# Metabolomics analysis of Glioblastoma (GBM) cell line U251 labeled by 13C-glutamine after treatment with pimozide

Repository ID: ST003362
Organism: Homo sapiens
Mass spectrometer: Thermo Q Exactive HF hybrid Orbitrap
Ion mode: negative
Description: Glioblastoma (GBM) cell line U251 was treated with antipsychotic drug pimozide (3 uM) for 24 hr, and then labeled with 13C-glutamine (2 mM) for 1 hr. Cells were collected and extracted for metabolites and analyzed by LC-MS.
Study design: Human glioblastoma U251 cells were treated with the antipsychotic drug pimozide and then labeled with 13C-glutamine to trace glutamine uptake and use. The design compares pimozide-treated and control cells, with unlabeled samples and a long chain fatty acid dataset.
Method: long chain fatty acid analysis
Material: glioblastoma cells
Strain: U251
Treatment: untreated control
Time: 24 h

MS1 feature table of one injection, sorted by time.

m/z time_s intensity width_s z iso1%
449.292 805 2.3e5 3 - -
632.395 805 1.5e5 14 - -
397.243 805 1.8e5 3 1 29
463.307 805 1.6e5 3 1 30
444.310 806 1.4e5 6 - -
401.291 806 2.8e5 3 1 23
387.276 806 2.6e5 4 1 29
396.276 807 8.0e4 3 - -
227.166 807 8.7e4 3 - -
323.259 807 1.7e5 4 1 24
429.287 807 1.2e5 3 1 30
457.318 807 9.4e4 3 - -
340.294 807 3.8e5 4 - -
414.268 808 1.0e5 5 - -
213.150 808 1.2e5 5 - -
405.264 808 1.1e5 3 1 27
391.250 808 1.9e5 3 1 27
461.326 808 1.0e5 3 1 38
750.426 808 1.1e5 3 1 46
387.157 809 4.1e5 6 1 26
557.335 810 5.2e5 3 1 30
692.454 810 3.1e5 3 1 39
298.247 810 4.7e5 4 - -
404.953 810 2.7e5 15 - -
406.950 810 5.4e5 14 - -
199.134 810 4.7e5 3 - -
408.947 810 4.4e5 14 1 14
313.239 810 3.2e5 3 - -
215.129 810 1.6e5 3 - -
220.960 810 9.2e4 39 - -
285.244 810 1.5e5 3 - -
379.289 811 2.9e5 3 1 20
372.276 811 4.4e5 3 1 23
365.249 811 3.6e5 3 1 23
393.305 811 2.7e5 3 1 19
381.296 811 8.9e4 3 - -
326.986 811 8.0e4 31 - -
374.986 811 1.8e5 32 - -
559.304 812 1.1e5 4 - -
431.338 812 1.1e5 4 - -
185.119 813 2.6e5 3 1 9
558.360 813 8.9e4 3 1 27
327.291 814 1.5e5 4 - -
455.302 814 9.2e4 3 1 29
443.302 814 3.1e5 7 - -
457.317 814 1.0e5 4 - -
508.341 815 1.2e5 3 1 39
449.294 815 5.7e5 3 1 30
463.307 815 4.3e5 3 1 31
646.411 816 8.3e4 3 1 38
371.281 816 1.4e5 4 - -
399.276 816 1.8e5 4 1 29
413.291 817 1.5e5 4 - -
357.265 817 9.2e4 4 - -
239.091 817 7.7e4 4 - -
397.221 817 1.2e5 3 - -
209.080 817 8.4e4 3 - -
264.161 817 2.1e5 5 1 21
375.240 817 1.9e5 3 1 19
584.300 817 1.3e5 5 - -
534.394 817 9.1e4 3 1 32
349.275 818 2.9e5 3 1 27
279.223 818 1.7e5 3 1 18
412.307 818 1.7e5 3 - -
501.319 818 1.0e5 3 1 37
439.307 818 1.9e5 3 1 23
479.335 818 1.4e5 2 1 34
610.411 818 1.4e5 3 1 34
596.394 818 2.5e5 3 1 37
401.291 818 1.4e5 3 1 29
387.276 818 1.2e5 3 1 39
289.218 819 1.5e5 3 - -
383.230 819 1.8e5 5 - -
311.259 819 1.2e5 7 - -
667.553 819 8.9e4 5 1 57
370.297 820 1.4e5 3 - -
511.304 820 5.5e5 3 1 28
561.321 820 2.5e5 3 1 33
623.415 820 1.5e5 3 - -
429.179 820 8.6e4 2 - -
645.560 820 5.2e5 2 1 23
529.280 820 3.8e5 3 1 33
443.249 820 2.9e5 3 - -
543.296 820 2.9e5 3 1 36
257.231 820 2.7e5 3 1 13
438.342 820 2.5e5 3 1 36
655.553 820 1.8e5 2 1 46
327.254 820 1.1e5 4 - -
351.009 820 9.0e4 26 - -
335.221 821 4.5e5 3 1 24
489.253 821 4.2e5 3 1 37
479.361 821 2.8e5 3 - -
651.353 821 1.4e5 3 - -
529.423 821 1.0e5 2 - -
507.442 821 9.2e4 2 - -
793.532 821 8.9e4 2 - -
415.164 821 8.3e4 2 - -
322.209 821 1.1e5 3 - -
452.323 821 5.0e5 3 1 30
299.223 821 4.5e5 3 1 18
